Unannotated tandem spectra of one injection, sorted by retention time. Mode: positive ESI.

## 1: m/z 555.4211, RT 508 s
m/z: 555.4257 125.0329 207.0341 519.3799 552.6317 341.2992 171.0685 297.2816 314.2729 191.1014 205.9902 549.3599 265.2420 552.4946 533.3366 281.2644 315.2616 355.0703 520.4393 299.3048 335.2950 535.5068 552.3158 298.2904 503.4221 553.4350 537.4030 223.0686
int: 100 30 20 19 18 18 17 17 16 15 15 15 14 14 13 13 12 12 12 11 11 10 10 10 10 9 8 8

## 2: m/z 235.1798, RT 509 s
m/z: 235.1778 86.0935 104.0446 175.0717 216.0859
int: 100 12 8 5 4

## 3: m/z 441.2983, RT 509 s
m/z: 296.3106 439.3615 185.1500 226.1709 357.1655 193.1935 317.1332 193.1593 163.1102 296.1289 249.9184 186.0762 439.2749 280.8116 425.3048 380.1804 235.1748 184.8877 436.0815
int: 100 79 77 75 74 71 71 70 67 63 62 58 49 47 45 38 37 23 15

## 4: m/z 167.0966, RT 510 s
m/z: 124.0893 125.0669 167.0972 151.0093 125.0853 150.0586
int: 100 72 65 57 33 32

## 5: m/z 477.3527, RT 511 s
m/z: 477.3559 415.3670 220.1493 327.1752 168.0356 433.3342 419.2425 381.2087 475.3322 419.2792 458.3980 387.8030
int: 100 18 16 16 14 13 12 12 11 10 5 4

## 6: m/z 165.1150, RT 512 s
m/z: 165.1133 124.0855 148.0818
int: 100 34 8

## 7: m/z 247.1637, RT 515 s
m/z: 124.0867 247.1629 99.0518 206.1452 245.1066 125.0779 204.0228 230.1317 219.1649
int: 100 22 13 9 8 7 6 6 5

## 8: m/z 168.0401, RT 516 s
m/z: 168.0367 123.0860 125.0871 151.0069 152.0049 125.1042 149.0577
int: 100 25 25 23 22 19 13

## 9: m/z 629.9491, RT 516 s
m/z: 173.1541 115.1108 233.1736 231.1967 214.1531 371.2363 272.1959 234.1833 485.3471 175.1307 289.2358 369.2580 311.2183 387.2631 213.1162 347.2739 207.0403 370.3353 429.2848 174.1643 251.2063 427.2941 309.2287 544.3784 101.0984 270.0893 232.1873 269.1380
int: 100 46 35 20 19 16 13 12 12 11 9 9 8 8 8 8 7 7 7 7 7 7 7 7 7 7 7 6

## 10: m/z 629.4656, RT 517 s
m/z: 173.1531 117.0891 175.1319 115.1105 157.1181 174.1583 292.2231 627.4551 81.0316 369.2599 429.2795 269.7156 232.2021 272.1553 371.2326 231.2009 302.1444 384.3027 503.3531 285.1290 355.2481 168.0372 377.2312 370.2742 561.4031 231.9447 239.0920 347.2781
int: 100 46 31 30 26 20 20 16 16 16 15 14 14 14 13 13 13 12 12 12 12 12 12 11 11 11 11 11

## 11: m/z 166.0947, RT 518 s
m/z: 166.0980 124.0858 107.0695
int: 100 20 5

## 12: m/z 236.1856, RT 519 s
m/z: 86.0958 217.8858 169.0348 202.1347 195.1529 195.0869
int: 100 45 44 43 41 39

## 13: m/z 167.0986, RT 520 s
m/z: 167.0976 124.0863 126.0731 125.0812 96.0812 107.0512 149.0852
int: 100 75 29 19 13 11 10

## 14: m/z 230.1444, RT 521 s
m/z: 190.8976 211.9425 181.0929
int: 100 82 59

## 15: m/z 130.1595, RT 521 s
m/z: 130.1610 130.0876
int: 100 29

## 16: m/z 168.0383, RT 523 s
m/z: 168.0386 152.0049 151.0104 127.1245 141.0628 150.0918
int: 100 37 27 19 18 14

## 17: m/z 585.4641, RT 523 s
m/z: 585.4677 412.3695 181.1295 157.0866 127.1414 117.0917 493.3151 230.8946 349.2561 413.3452 228.1549 583.3425 343.2659 317.1810 249.2535 302.1444 466.4026 241.0791 553.4523 518.1746 551.4320
int: 100 28 24 18 17 15 15 15 13 12 12 12 11 10 8 8 8 7 6 5 5

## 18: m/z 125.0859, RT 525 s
m/z: 124.0863 125.0888 124.0324 125.0147
int: 100 23 1 1

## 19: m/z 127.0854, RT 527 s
m/z: 127.0853 125.0795
int: 100 45

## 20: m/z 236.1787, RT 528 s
m/z: 236.1796 86.0967 146.1230 191.0103
int: 100 91 40 30

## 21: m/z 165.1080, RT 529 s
m/z: 124.0857 84.0445 125.0816
int: 100 26 12

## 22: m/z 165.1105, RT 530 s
m/z: 165.1142 124.0855 148.0836 135.9707 149.0708
int: 100 98 9 8 6

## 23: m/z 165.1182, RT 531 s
m/z: 124.0868 83.0617 97.0779 107.0618 84.0477
int: 100 18 12 7 6

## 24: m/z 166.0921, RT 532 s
m/z: 124.0884 84.0454 151.0169 125.0673 120.0786
int: 100 17 15 13 10

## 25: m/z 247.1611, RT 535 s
m/z: 124.0862 247.1609 107.9661 207.1246 189.1190 204.0885 206.1418 189.0683
int: 100 56 21 19 18 16 13 11

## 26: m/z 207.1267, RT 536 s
m/z: 207.1251 165.1181 150.0668 104.0429 166.0984 146.0564 148.0861
int: 100 24 17 13 9 4 3

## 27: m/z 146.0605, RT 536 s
m/z: 121.9656 104.0443 131.9699 123.9652 104.1331 104.1033
int: 100 80 22 16 13 5

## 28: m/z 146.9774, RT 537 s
m/z: 104.0436 146.9785 123.9659 122.9697 129.0301 133.9607 121.9608
int: 100 33 20 18 11 10 8

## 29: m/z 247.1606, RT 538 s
m/z: 124.0861 148.0860 205.1690 107.9629 204.1183 108.0643
int: 100 21 12 11 8 4

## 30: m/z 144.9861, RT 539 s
m/z: 121.9667 104.0444 85.0386 103.9576 131.9602
int: 100 38 19 14 10

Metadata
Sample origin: Homo sapiens
Acquired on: maXis
Preparation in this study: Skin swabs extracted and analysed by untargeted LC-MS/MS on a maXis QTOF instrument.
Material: skin swab
Clinical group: healthy
Data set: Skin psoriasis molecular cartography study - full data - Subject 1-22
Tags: Skin, Psoriasis
Accession: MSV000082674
